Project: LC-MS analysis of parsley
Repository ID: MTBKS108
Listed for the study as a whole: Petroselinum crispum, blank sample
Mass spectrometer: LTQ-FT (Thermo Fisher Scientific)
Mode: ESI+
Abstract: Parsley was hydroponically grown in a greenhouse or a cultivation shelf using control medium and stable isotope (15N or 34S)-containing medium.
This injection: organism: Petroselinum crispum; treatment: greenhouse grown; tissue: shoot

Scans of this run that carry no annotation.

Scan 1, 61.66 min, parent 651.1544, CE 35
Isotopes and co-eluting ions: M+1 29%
# ++++, above 60% of base peak
271.0944 / 521.1781 / 272.0513
# +++, 25-60%
273.0341 / 520.1505
# ++, 5-25%
519.1747 / 567.0103 / 635.2473 / 435.0258
# +, below 5%
475.2092

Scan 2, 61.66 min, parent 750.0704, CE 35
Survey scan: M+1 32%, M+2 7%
# ++++, above 60% of base peak
704.8843
# ++, 5-25%
722.1345 / 674.9446
# +, below 5%
722.9433

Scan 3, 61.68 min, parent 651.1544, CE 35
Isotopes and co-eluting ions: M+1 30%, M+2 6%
# ++++, above 60% of base peak
271.0837
# +++, 25-60%
519.0812
# ++, 5-25%
565.0604
# +, below 5%
433.1330 / 475.1155

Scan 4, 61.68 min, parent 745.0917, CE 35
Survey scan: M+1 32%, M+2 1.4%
# ++++, above 60% of base peak
703.9299
# ++, 5-25%
721.8153
# +, below 5%
721.0134 / 673.8535 / 571.8336

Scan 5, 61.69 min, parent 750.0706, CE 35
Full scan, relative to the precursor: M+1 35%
# ++++, above 60% of base peak
704.9595
# ++, 5-25%
722.8063 / 674.9800 / 722.0458
# +, below 5%
271.1476 / 572.9962

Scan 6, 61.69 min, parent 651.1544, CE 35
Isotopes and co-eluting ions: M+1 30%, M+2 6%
# ++++, above 60% of base peak
271.0157 / 521.2154 / 272.0411
# +++, 25-60%
273.1039 / 520.2778
# ++, 5-25%
519.0720 / 567.1877 / 435.0264 / 635.3391
# +, below 5%
477.2118

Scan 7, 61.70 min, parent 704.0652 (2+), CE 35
# ++++, above 60% of base peak
571.9076 / 637.9393
# +++, 25-60%
486.0449 / 888.9287 / 686.0843 / 384.0193
# ++, 5-25%
271.0822 / 573.0159 / 519.1123 / 553.7811

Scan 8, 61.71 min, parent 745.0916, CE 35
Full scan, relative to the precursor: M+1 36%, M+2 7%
# ++++, above 60% of base peak
703.9505
# ++, 5-25%
721.6523
# +, below 5%
673.7736 / 720.7894 / 572.0182

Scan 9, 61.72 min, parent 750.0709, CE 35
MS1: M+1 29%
# ++++, above 60% of base peak
705.0584
# ++, 5-25%
704.3831 / 722.0768 / 722.8019
# +, below 5%
674.9636 / 572.8730 / 271.1035 / 686.9128

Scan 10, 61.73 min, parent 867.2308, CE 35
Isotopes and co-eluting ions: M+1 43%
# ++++, above 60% of base peak
704.9442
# +++, 25-60%
501.2853 / 800.9651 / 564.3859 / 842.1843 / 788.8113 / 776.8797 / 831.4081 / 807.0228
# ++, 5-25%
830.5898

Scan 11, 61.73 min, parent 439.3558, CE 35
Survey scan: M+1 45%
# ++++, above 60% of base peak
191.1591
# +++, 25-60%
203.2229 / 393.4124
# ++, 5-25%
421.3485 / 217.2162 / 249.1205 / 201.2143 / 245.3098 / 247.1458 / 261.2386

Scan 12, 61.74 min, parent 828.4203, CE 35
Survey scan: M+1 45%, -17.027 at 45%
# ++++, above 60% of base peak
469.3417 / 616.2863 / 810.4278 / 793.1851
# +++, 25-60%
631.2785 / 522.1362 / 615.1762
# ++, 5-25%
592.9948 / 514.9761 / 704.0417

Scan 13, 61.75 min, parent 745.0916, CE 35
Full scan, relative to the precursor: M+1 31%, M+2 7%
# ++++, above 60% of base peak
703.9691
# ++, 5-25%
721.6031
# +, below 5%
674.0319 / 720.8262

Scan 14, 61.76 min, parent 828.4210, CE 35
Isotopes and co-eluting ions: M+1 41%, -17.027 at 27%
# ++++, above 60% of base peak
469.3003 / 792.3163 / 586.2442
# +++, 25-60%
636.6165 / 616.4493 / 793.0220 / 325.3083 / 733.4343 / 707.5795 / 809.9190

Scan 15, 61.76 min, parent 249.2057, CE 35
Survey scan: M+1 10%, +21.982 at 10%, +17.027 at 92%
# ++++, above 60% of base peak
173.0153
# +++, 25-60%
114.9648
# ++, 5-25%
230.9714 / 116.9471 / 100.8998 / 174.9089
# +, below 5%
193.1231 / 202.9210 / 191.1456 / 189.1167

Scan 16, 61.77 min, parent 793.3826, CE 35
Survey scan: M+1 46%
# ++++, above 60% of base peak
451.3023 / 433.4248 / 415.3271
# +++, 25-60%
469.1922 / 631.2039 / 307.2214 / 349.2715 / 775.2451 / 323.3082
# ++, 5-25%
598.9932

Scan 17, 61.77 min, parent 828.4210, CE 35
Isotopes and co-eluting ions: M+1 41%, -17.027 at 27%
# ++++, above 60% of base peak
301.1747
# +++, 25-60%
811.1656
# ++, 5-25%
286.0931 / 785.2852 / 792.6409 / 491.3776 / 559.0366 / 602.0722 / 519.0037 / 326.3411

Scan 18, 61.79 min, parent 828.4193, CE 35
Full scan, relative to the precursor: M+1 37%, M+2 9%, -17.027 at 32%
# ++++, above 60% of base peak
325.1842 / 469.3235 / 810.0509 / 807.7266
# +++, 25-60%
801.1495 / 695.8497 / 784.5723 / 792.7684 / 420.2723 / 625.2861

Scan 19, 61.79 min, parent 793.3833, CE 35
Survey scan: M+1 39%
# ++++, above 60% of base peak
451.3233 / 415.2394
# +++, 25-60%
433.2986 / 631.3209 / 391.1162 / 307.1417 / 775.2950 / 397.2441 / 305.1718
# ++, 5-25%
403.3892

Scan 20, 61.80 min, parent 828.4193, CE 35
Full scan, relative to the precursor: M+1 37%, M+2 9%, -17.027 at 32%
# ++++, above 60% of base peak
301.1097
# +++, 25-60%
449.4337 / 820.0222 / 811.0162
# ++, 5-25%
731.6363 / 739.4678 / 774.0764 / 616.3327 / 695.3264 / 400.7700

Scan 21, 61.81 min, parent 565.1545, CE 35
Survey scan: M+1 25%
# ++++, above 60% of base peak
271.0564
# +++, 25-60%
433.0247
# ++, 5-25%
529.0722
# +, below 5%
403.1500 / 530.0580 / 547.3762

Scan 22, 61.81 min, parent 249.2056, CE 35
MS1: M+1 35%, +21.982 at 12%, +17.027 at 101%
# ++++, above 60% of base peak
173.0014
# +++, 25-60%
114.9060
# ++, 5-25%
231.0159 / 116.9565 / 174.9681
# +, below 5%
193.0747 / 207.1855 / 221.2812

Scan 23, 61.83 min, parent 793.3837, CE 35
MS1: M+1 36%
# ++++, above 60% of base peak
433.3145 / 451.2969 / 415.3927 / 307.0707 / 341.2303
# +++, 25-60%
391.4555 / 469.2036 / 631.2960
# ++, 5-25%
349.3014 / 403.2602

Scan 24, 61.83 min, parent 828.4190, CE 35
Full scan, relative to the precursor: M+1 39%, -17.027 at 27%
# ++++, above 60% of base peak
811.2801
# +++, 25-60%
301.0273 / 793.8623 / 518.9907 / 563.2782 / 478.1973 / 632.5015
# ++, 5-25%
788.3156 / 583.3965 / 449.1326

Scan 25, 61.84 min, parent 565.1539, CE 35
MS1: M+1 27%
# ++++, above 60% of base peak
271.0371
# +++, 25-60%
433.0859
# ++, 5-25%
402.8404
# +, below 5%
529.0981 / 547.6102

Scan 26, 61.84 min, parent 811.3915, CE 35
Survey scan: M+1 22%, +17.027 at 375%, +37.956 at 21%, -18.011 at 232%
# ++++, above 60% of base peak
645.2068 / 732.3770 / 767.5038 / 649.5170 / 793.5117 / 534.8513 / 567.5091 / 769.4340 / 525.3387
# +++, 25-60%
725.0201

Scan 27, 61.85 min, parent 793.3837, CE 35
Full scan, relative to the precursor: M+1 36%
# ++++, above 60% of base peak
434.3201 / 416.0913 / 704.0475 / 452.5383
# +++, 25-60%
776.2518 / 451.3251 / 469.9781 / 694.1573 / 632.1455 / 679.5400

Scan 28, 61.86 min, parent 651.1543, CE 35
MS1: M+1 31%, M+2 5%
# ++++, above 60% of base peak
271.0742 / 272.1484 / 520.2102
# +++, 25-60%
519.2197
# ++, 5-25%
566.0165
# +, below 5%
434.1707 / 476.2062 / 433.2759 / 475.0854 / 608.3306

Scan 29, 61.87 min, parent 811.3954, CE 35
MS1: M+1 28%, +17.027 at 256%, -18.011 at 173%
# ++++, above 60% of base peak
677.4329 / 793.3907 / 751.2302 / 648.9623
# +++, 25-60%
725.1270 / 763.5482 / 394.1546 / 681.3964 / 518.9492 / 737.6309

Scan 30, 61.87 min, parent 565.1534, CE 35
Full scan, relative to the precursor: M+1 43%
# ++++, above 60% of base peak
271.1589
# +++, 25-60%
433.1413
# +, below 5%
547.3055 / 403.1846 / 529.1324

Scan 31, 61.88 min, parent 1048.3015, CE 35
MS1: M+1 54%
# ++++, above 60% of base peak
1029.6432
# +++, 25-60%
738.6556 / 867.6528 / 737.5328 / 1026.4810
# ++, 5-25%
885.3674 / 866.2574 / 739.8348 / 988.3662 / 720.4587

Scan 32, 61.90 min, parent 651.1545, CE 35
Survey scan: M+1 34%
# ++++, above 60% of base peak
271.0551 / 520.1916 / 272.0062
# +++, 25-60%
519.1042
# ++, 5-25%
565.9653 / 434.1511 / 404.2032
# +, below 5%
476.1253 / 634.3138 / 433.2177

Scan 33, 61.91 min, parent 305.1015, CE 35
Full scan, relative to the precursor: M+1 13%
# ++++, above 60% of base peak
203.0016

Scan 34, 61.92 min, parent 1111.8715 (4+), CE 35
# ++++, above 60% of base peak
1518.5575
# ++, 5-25%
704.8315 / 1012.5471 / 1575.1765 / 648.1884 / 1363.8033 / 859.5692 / 1408.6857 / 695.9387
# +, below 5%
1486.4834

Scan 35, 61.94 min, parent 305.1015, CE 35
# ++++, above 60% of base peak
202.9817

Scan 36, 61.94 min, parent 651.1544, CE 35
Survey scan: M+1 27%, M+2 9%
# ++++, above 60% of base peak
271.0729 / 520.1903 / 272.1039
# ++, 5-25%
519.0754 / 434.2354
# +, below 5%
634.2954 / 566.2497 / 501.9279 / 476.3317 / 565.5938

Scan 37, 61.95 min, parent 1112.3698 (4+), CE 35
# ++++, above 60% of base peak
1519.0405 / 1518.3827
# +++, 25-60%
704.9837 / 648.6266
# ++, 5-25%
1364.0945 / 1012.9344 / 1487.0905 / 1575.3179 / 1408.7124 / 639.6869

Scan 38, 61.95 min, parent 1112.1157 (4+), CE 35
# ++++, above 60% of base peak
1518.8750 / 1518.1664
# +++, 25-60%
1012.6271 / 704.9956
# ++, 5-25%
648.2075 / 1408.7054 / 696.0518 / 859.6649 / 1363.5841 / 639.5779

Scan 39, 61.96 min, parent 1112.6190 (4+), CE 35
# ++++, above 60% of base peak
1518.5939
# +++, 25-60%
1519.4591 / 705.0776 / 1012.9470
# ++, 5-25%
648.5358 / 1408.6476 / 1364.0695 / 1575.5198 / 696.1857 / 1409.7488

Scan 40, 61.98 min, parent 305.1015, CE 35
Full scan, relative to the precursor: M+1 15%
# ++++, above 60% of base peak
202.9676

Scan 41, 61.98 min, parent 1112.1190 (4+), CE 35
# ++++, above 60% of base peak
1518.5273
# ++, 5-25%
648.4877 / 1012.7518 / 704.8546 / 1363.9747 / 1408.6945 / 1574.8121 / 1050.5536 / 1575.4349 / 1295.9211

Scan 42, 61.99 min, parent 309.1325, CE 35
# ++++, above 60% of base peak
212.9989
# +++, 25-60%
203.0814
# ++, 5-25%
291.0925 / 229.1443 / 199.0374 / 263.0883 / 217.0927 / 227.1246 / 245.0596 / 119.1028

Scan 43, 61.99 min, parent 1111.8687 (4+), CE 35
# ++++, above 60% of base peak
1518.3556
# ++, 5-25%
704.9023 / 1408.8580 / 1012.6655 / 1363.6849 / 1093.6575 / 1493.8356 / 634.2499 / 1069.4607 / 673.0011

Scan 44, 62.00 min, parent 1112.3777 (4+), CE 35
# ++++, above 60% of base peak
1518.7633
# +++, 25-60%
704.9833
# ++, 5-25%
1012.7766 / 1408.7980 / 1363.9751 / 648.5057 / 696.1145
# +, below 5%
1575.1841 / 591.8188 / 859.6764

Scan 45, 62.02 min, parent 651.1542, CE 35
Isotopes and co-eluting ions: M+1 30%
# ++++, above 60% of base peak
271.0149 / 519.1148
# ++, 5-25%
433.0762
# +, below 5%
565.1237 / 475.1644 / 403.1541

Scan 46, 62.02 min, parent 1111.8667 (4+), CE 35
# ++++, above 60% of base peak
1518.2250
# +++, 25-60%
704.9252
# ++, 5-25%
1012.3350 / 1363.7494 / 1518.9855 / 1234.7241 / 1013.0977 / 859.5786 / 1067.9548 / 907.2230

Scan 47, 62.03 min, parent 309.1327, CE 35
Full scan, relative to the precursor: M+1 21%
# ++++, above 60% of base peak
213.1378
# +++, 25-60%
203.1346
# ++, 5-25%
291.1662 / 229.0398 / 217.1302 / 199.0676 / 244.9266 / 273.0599 / 263.0806
# +, below 5%
255.1277

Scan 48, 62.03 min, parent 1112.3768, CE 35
# ++++, above 60% of base peak
704.9777
# +++, 25-60%
1012.9080 / 648.2160
# ++, 5-25%
696.1693 / 639.6579 / 859.4750 / 591.8055 / 1050.1870 / 860.1676 / 738.3060

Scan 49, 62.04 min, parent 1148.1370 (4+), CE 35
# ++++, above 60% of base peak
1334.1444 / 961.3440
# +++, 25-60%
1419.4640 / 926.0797 / 1334.9283 / 1369.5341
# ++, 5-25%
876.3534 / 962.0769 / 827.4363 / 820.0247

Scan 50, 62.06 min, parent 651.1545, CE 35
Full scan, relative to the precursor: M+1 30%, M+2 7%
# ++++, above 60% of base peak
271.1385 / 519.1426
# ++, 5-25%
433.0866
# +, below 5%
565.1767 / 475.1955 / 403.0687

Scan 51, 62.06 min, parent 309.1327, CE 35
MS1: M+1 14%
# ++++, above 60% of base peak
213.0878
# +++, 25-60%
203.0164
# ++, 5-25%
291.2186 / 229.1703 / 217.0580 / 199.0978 / 273.1403 / 263.2101 / 245.1291
# +, below 5%
255.0897

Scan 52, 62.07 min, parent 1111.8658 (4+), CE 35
# ++++, above 60% of base peak
1518.2352
# +++, 25-60%
705.0000
# ++, 5-25%
1012.4570 / 648.5751 / 1519.0758 / 591.9275 / 661.4070 / 1574.7711 / 810.0424 / 1363.9664

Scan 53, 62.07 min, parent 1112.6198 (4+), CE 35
# ++++, above 60% of base peak
1519.1644
# +++, 25-60%
705.0447
# ++, 5-25%
1518.3683 / 1012.9418 / 648.4849 / 1575.4218 / 1364.0504 / 1050.5278 / 1408.6340
# +, below 5%
696.1947

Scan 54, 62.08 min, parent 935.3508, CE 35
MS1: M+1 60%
# ++++, above 60% of base peak
519.1437 / 271.1476
# ++, 5-25%
917.2490 / 669.3677 / 433.0333 / 687.2830
# +, below 5%
313.3006 / 773.2100 / 501.1084 / 899.4230

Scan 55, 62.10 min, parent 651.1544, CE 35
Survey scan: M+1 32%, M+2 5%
# ++++, above 60% of base peak
271.0979 / 519.0469
# ++, 5-25%
565.0560
# +, below 5%
433.0636 / 475.1879

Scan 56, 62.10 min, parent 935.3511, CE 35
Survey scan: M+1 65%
# ++++, above 60% of base peak
519.0865
# +++, 25-60%
271.1065
# ++, 5-25%
917.4183 / 687.3300 / 773.3473 / 433.0049
# +, below 5%
916.7602 / 669.2393 / 849.5754

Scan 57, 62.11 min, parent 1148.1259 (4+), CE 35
# ++++, above 60% of base peak
1334.4084 / 961.5867
# +++, 25-60%
1369.9064
# ++, 5-25%
925.8835 / 1419.2238 / 1419.8959 / 876.4933 / 826.8615 / 1673.7626 / 1525.3484

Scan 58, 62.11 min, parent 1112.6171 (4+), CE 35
# ++++, above 60% of base peak
1518.6191
# +++, 25-60%
1519.4008 / 705.1603
# ++, 5-25%
1012.8502 / 648.2834 / 1363.9873 / 859.5958 / 1409.7355 / 1575.2729 / 1364.8280

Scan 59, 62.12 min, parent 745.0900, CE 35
# ++++, above 60% of base peak
703.9442
# ++, 5-25%
721.5119 / 673.9251 / 726.5570 / 699.2884
# +, below 5%
727.8653 / 657.3304 / 564.8093 / 554.1753 / 612.4251

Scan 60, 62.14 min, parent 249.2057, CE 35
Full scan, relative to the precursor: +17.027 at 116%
# ++++, above 60% of base peak
172.9970
# +++, 25-60%
114.9466
# ++, 5-25%
231.0197 / 116.9043 / 174.8861 / 100.9982
# +, below 5%
220.9066 / 189.0651 / 191.1790 / 133.0128

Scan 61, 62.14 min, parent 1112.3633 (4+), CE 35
# ++++, above 60% of base peak
1518.9446
# +++, 25-60%
1518.2008 / 705.0137
# ++, 5-25%
1012.7683 / 648.2729 / 1408.7211 / 1364.0184 / 1050.6348
# +, below 5%
859.6089 / 1295.6378

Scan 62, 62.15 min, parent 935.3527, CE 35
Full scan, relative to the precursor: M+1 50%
# ++++, above 60% of base peak
519.1713
# +++, 25-60%
271.0970
# ++, 5-25%
917.2188 / 773.3091 / 687.3144 / 433.1951 / 669.4744
# +, below 5%
501.1992 / 475.2401 / 313.2214

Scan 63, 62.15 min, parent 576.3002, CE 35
# ++++, above 60% of base peak
203.1594
# +++, 25-60%
395.1062 / 495.1184
# ++, 5-25%
557.7950 / 338.9355 / 558.5414 / 541.1798 / 175.1792 / 394.3936 / 221.2691

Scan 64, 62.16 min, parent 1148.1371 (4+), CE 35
# ++++, above 60% of base peak
1334.3319
# +++, 25-60%
961.5044 / 1369.6760 / 876.4406 / 1419.3529 / 926.0305
# ++, 5-25%
1469.1267 / 1370.4563 / 1525.2793 / 770.4946

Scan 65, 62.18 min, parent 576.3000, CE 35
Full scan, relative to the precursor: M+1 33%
# ++++, above 60% of base peak
203.2008
# +++, 25-60%
394.9035
# ++, 5-25%
320.9275 / 494.7503 / 338.7949 / 320.1755 / 558.3177 / 541.2133 / 543.9286 / 221.1467

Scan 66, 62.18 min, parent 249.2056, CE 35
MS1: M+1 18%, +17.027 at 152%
# ++++, above 60% of base peak
172.9613
# +++, 25-60%
114.8675
# ++, 5-25%
230.9698 / 116.9489 / 175.0648 / 100.9390
# +, below 5%
203.1172 / 191.0244 / 193.0876 / 189.0288

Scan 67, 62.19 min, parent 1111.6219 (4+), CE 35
# ++++, above 60% of base peak
1519.5060
# +++, 25-60%
1518.6136
# ++, 5-25%
705.4949 / 704.7779 / 648.5323 / 1012.9517 / 1409.7015 / 1364.8519 / 1575.5306 / 1364.0609

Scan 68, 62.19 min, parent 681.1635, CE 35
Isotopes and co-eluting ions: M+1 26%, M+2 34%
# ++++, above 60% of base peak
301.1434
# +++, 25-60%
549.1244
# ++, 5-25%
286.1020 / 594.9153
# +, below 5%
505.2529 / 663.2960 / 463.1221 / 433.0895 / 531.3866 / 533.5572

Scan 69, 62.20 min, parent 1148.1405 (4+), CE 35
# ++++, above 60% of base peak
876.3627 / 1334.2094 / 1369.7611
# +++, 25-60%
961.6002 / 1468.7794 / 917.4020 / 648.0702 / 826.8673 / 1419.6748
# ++, 5-25%
1419.0095

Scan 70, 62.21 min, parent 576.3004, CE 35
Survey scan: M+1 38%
# ++++, above 60% of base peak
203.1725
# +++, 25-60%
320.9642 / 394.9919 / 338.8992
# ++, 5-25%
495.0719 / 558.2664 / 221.1206 / 494.3663 / 540.3359 / 175.0879

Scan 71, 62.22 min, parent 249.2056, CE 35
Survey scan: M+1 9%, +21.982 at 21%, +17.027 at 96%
# ++++, above 60% of base peak
172.9847
# +++, 25-60%
114.9281
# ++, 5-25%
231.0210 / 116.9245 / 174.9425
# +, below 5%
101.0425 / 217.0995 / 202.9825 / 193.1075 / 132.9647

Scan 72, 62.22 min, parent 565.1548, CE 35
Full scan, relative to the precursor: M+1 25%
# ++++, above 60% of base peak
271.0310
# +++, 25-60%
433.0652
# +, below 5%
403.2348 / 547.3428 / 546.3665 / 385.0161 / 533.0415

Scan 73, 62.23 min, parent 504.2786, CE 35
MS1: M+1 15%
# ++++, above 60% of base peak
357.3254
# ++, 5-25%
486.1791 / 390.8510 / 469.3284 / 331.1985 / 414.2780 / 487.4593 / 370.3524 / 440.1572 / 468.4026

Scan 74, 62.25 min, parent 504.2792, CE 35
# ++++, above 60% of base peak
357.2527
# +++, 25-60%
486.4126
# ++, 5-25%
487.2153 / 369.0566 / 468.1133 / 472.2380 / 203.2232 / 437.8330 / 371.3557 / 223.0083

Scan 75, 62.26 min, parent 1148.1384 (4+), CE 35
# ++++, above 60% of base peak
1334.9224 / 961.6041
# +++, 25-60%
1334.2183 / 925.7957 / 1419.2675 / 1369.9323 / 1370.6005 / 876.6307 / 1469.0292
# ++, 5-25%
1419.9652

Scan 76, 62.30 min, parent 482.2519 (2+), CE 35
# ++++, above 60% of base peak
401.2353
# ++, 5-25%
801.4175 / 464.2203 / 473.3486 / 465.2172 / 392.1951 / 541.4960 / 347.3790 / 261.2166
# +, below 5%
446.1839

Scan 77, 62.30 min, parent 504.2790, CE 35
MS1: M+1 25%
# ++++, above 60% of base peak
357.2787 / 486.5664
# ++, 5-25%
469.2790 / 468.3565 / 476.2691 / 450.5240 / 444.2336 / 487.3000 / 210.9204 / 439.4944

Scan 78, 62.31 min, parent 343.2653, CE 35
# ++++, above 60% of base peak
325.1975
# +, below 5%
307.1782

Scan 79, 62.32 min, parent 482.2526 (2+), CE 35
# ++++, above 60% of base peak
401.2476
# +++, 25-60%
801.5286
# ++, 5-25%
541.3978 / 464.2249 / 392.3512 / 473.1491 / 446.3168 / 347.2247 / 455.2854
# +, below 5%
262.0856

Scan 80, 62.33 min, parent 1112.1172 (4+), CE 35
# ++++, above 60% of base peak
1518.5077
# +++, 25-60%
704.8089
# ++, 5-25%
1012.5861 / 1363.8431 / 648.4332 / 695.9955 / 1408.8297 / 859.4277 / 1519.4789
# +, below 5%
1575.4969

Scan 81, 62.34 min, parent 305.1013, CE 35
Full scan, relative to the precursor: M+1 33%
# ++++, above 60% of base peak
202.9824

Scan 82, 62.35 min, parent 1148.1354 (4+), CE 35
# ++++, above 60% of base peak
1334.4877 / 961.6083 / 876.5438
# +++, 25-60%
1419.5609 / 1369.8230 / 1370.7301 / 1335.2460
# ++, 5-25%
925.8336 / 1525.5172 / 1469.2955

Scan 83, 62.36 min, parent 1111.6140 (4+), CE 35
# ++++, above 60% of base peak
1518.4777
# +++, 25-60%
704.7633
# ++, 5-25%
1012.6921 / 705.5859 / 648.2364 / 1363.6772 / 1408.7466 / 1575.0122 / 859.5455 / 591.8788

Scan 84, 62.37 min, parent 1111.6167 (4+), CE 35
# ++++, above 60% of base peak
1519.0461 / 1518.4189
# +++, 25-60%
704.9606 / 1012.9595 / 648.3862
# ++, 5-25%
1364.3721 / 696.1097 / 950.1901 / 1575.1288 / 1408.6665

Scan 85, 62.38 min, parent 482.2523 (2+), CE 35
# ++++, above 60% of base peak
401.3286 / 801.4214
# ++, 5-25%
464.4360 / 541.3013 / 392.2235 / 381.2256 / 450.4884 / 431.2755 / 463.6722 / 446.6560

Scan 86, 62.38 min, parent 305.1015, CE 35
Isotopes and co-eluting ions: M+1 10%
# ++++, above 60% of base peak
202.9863

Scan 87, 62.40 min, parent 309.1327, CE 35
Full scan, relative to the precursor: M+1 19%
# ++++, above 60% of base peak
213.1246
# +++, 25-60%
203.0738
# ++, 5-25%
217.0417 / 199.0264 / 229.1183 / 244.9925 / 263.0790 / 291.1938 / 227.0922
# +, below 5%
118.9601

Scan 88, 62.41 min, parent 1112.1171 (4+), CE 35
# ++++, above 60% of base peak
1518.5648
# +++, 25-60%
705.0013
# ++, 5-25%
1012.7563 / 648.3330 / 1363.9304 / 696.1421 / 1408.5612 / 1575.1075
# +, below 5%
1295.8381 / 591.8633

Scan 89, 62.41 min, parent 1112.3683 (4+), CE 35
# ++++, above 60% of base peak
1518.5848
# +++, 25-60%
704.9855
# ++, 5-25%
950.4104 / 1519.4668 / 1012.7844 / 821.4500 / 648.3138 / 1363.8470 / 983.3901 / 1408.7279

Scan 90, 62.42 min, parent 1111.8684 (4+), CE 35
# ++++, above 60% of base peak
1518.3488
# +++, 25-60%
705.0099
# ++, 5-25%
639.7166 / 1012.7385 / 1178.1855 / 648.2616 / 1408.5894 / 1050.2825 / 849.9042 / 1093.5184

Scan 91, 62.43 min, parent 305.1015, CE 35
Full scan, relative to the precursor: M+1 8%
# ++++, above 60% of base peak
203.0069

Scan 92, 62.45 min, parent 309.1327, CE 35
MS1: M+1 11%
# ++++, above 60% of base peak
213.0253
# +++, 25-60%
203.0273
# ++, 5-25%
291.1825 / 217.0868 / 229.1140 / 263.1562 / 199.0537 / 245.1528 / 273.0396 / 227.1400

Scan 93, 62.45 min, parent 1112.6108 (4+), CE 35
# ++++, above 60% of base peak
1518.7014 / 950.4744 / 821.4548
# +++, 25-60%
1519.5050 / 705.0723 / 983.4207
# ++, 5-25%
1012.9465 / 648.5088 / 1364.0958 / 949.8507

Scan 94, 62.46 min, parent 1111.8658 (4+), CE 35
# ++++, above 60% of base peak
1518.4543
# +++, 25-60%
704.8877
# ++, 5-25%
1012.5609 / 648.0344 / 1408.7499 / 1363.7480 / 639.4353 / 695.8745 / 859.5044 / 669.3915

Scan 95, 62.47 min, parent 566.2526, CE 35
# ++++, above 60% of base peak
548.1655 / 272.1460
# +++, 25-60%
270.9976 / 434.0241 / 419.2113
# ++, 5-25%
534.1902 / 386.2894 / 404.3031 / 401.1471 / 530.3724

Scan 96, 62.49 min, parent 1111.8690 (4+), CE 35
# ++++, above 60% of base peak
1518.3201
# +++, 25-60%
704.9381
# ++, 5-25%
1574.9578 / 1363.5394 / 1012.6582 / 648.0032 / 639.4676 / 1413.2307 / 1519.1323 / 518.9242

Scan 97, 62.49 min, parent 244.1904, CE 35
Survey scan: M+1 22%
# ++++, above 60% of base peak
226.1400

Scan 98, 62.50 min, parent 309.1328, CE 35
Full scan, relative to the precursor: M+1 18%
# ++++, above 60% of base peak
213.1457
# +++, 25-60%
203.1474
# ++, 5-25%
291.0284 / 273.1244 / 229.1453 / 217.1278 / 199.0789 / 245.0913 / 263.1560 / 119.0617

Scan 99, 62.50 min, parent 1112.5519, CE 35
# ++++, above 60% of base peak
950.4261 / 821.4080
# +++, 25-60%
983.3301 / 705.0475
# ++, 5-25%
1012.9091 / 675.4794 / 648.2842 / 932.4767 / 875.4828 / 648.9652

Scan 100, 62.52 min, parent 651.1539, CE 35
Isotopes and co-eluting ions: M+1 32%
# ++++, above 60% of base peak
271.0570
# +++, 25-60%
519.1109
# +, below 5%
433.1168 / 565.0979 / 475.0959

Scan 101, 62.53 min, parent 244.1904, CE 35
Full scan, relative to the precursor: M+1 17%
# ++++, above 60% of base peak
226.1346

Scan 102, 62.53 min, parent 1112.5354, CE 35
# ++++, above 60% of base peak
950.4319 / 821.3444
# +++, 25-60%
983.3652 / 705.0155
# ++, 5-25%
1013.0010 / 648.4218 / 932.3809 / 675.4494 / 859.5178 / 1037.4354

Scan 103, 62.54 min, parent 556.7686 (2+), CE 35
# ++++, above 60% of base peak
475.6252
# ++, 5-25%
350.6843 / 539.3165 / 538.3388 / 481.3812 / 718.3044 / 394.3525 / 513.2741 / 411.1818 / 529.5839

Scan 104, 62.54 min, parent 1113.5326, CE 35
# ++++, above 60% of base peak
951.4286 / 822.3339
# +++, 25-60%
984.5115 / 821.3055
# ++, 5-25%
950.5212 / 933.4955 / 1038.4197 / 676.4510 / 983.3899 / 876.4956

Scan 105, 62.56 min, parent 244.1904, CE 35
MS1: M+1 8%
# ++++, above 60% of base peak
226.1409

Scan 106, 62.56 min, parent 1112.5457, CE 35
# ++++, above 60% of base peak
950.3138 / 821.4077
# +++, 25-60%
983.4569 / 705.0480
# ++, 5-25%
648.3210 / 675.3704 / 1012.5767 / 932.3706 / 1013.2798 / 648.9670

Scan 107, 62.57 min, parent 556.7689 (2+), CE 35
# ++++, above 60% of base peak
475.6629
# +++, 25-60%
538.4082
# ++, 5-25%
539.3718 / 394.2454 / 350.8086 / 547.2446 / 718.0743 / 197.5958 / 950.3458 / 644.2154

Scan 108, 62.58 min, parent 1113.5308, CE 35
# ++++, above 60% of base peak
951.3673 / 822.3623
# +++, 25-60%
984.3938 / 821.5276
# ++, 5-25%
950.3253 / 983.5575 / 933.3914 / 676.4050 / 705.2433
# +, below 5%
1014.2717

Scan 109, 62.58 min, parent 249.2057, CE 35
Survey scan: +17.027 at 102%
# ++++, above 60% of base peak
172.9996
# +++, 25-60%
114.8846
# ++, 5-25%
230.9961 / 116.9698 / 175.1493
# +, below 5%
193.1564

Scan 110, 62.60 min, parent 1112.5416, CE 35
# ++++, above 60% of base peak
950.3361 / 821.3489
# +++, 25-60%
983.3667 / 705.0843
# ++, 5-25%
1012.8339 / 648.3270 / 675.4032 / 932.4669 / 875.4978 / 1037.5343

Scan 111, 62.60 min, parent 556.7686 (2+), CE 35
# ++++, above 60% of base peak
475.7881 / 538.3826
# +++, 25-60%
539.3596 / 496.5977
# ++, 5-25%
497.4113 / 718.3815 / 311.2327 / 950.3574 / 310.2692 / 625.3909

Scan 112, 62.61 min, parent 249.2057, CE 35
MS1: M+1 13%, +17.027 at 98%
# ++++, above 60% of base peak
172.9116
# +++, 25-60%
114.8883
# ++, 5-25%
231.0478 / 116.9149 / 174.9159 / 100.8952
# +, below 5%
189.0920 / 193.0914 / 191.0434

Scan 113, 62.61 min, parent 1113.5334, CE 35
# ++++, above 60% of base peak
951.4928 / 822.4304 / 984.4476
# +++, 25-60%
821.4492 / 950.7325
# ++, 5-25%
933.3938 / 676.4594 / 876.4116 / 706.0408 / 1014.2786

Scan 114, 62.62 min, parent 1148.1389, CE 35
# ++++, above 60% of base peak
961.3572 / 926.0828
# +++, 25-60%
876.5546 / 952.4359 / 884.4587 / 827.5685 / 770.5746
# ++, 5-25%
912.1271 / 1114.5820 / 697.8614

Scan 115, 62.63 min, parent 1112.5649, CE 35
# ++++, above 60% of base peak
950.3281 / 821.4225
# +++, 25-60%
983.3120 / 704.9988
# ++, 5-25%
648.4783 / 1012.8389 / 932.3955 / 675.4171 / 592.0264 / 1050.6919

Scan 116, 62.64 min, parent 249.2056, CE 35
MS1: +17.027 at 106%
# ++++, above 60% of base peak
172.9634
# ++, 5-25%
231.0577 / 117.0403 / 174.9830
# +, below 5%
132.9679

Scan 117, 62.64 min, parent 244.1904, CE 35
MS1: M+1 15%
# ++++, above 60% of base peak
227.1794
# +, below 5%
213.0878

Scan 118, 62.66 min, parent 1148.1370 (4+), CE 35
# ++++, above 60% of base peak
1334.2335 / 1468.7616 / 1419.5204 / 961.5977
# +++, 25-60%
826.8309 / 1370.3628 / 1369.6283 / 876.6454 / 925.8538
# ++, 5-25%
1334.8994
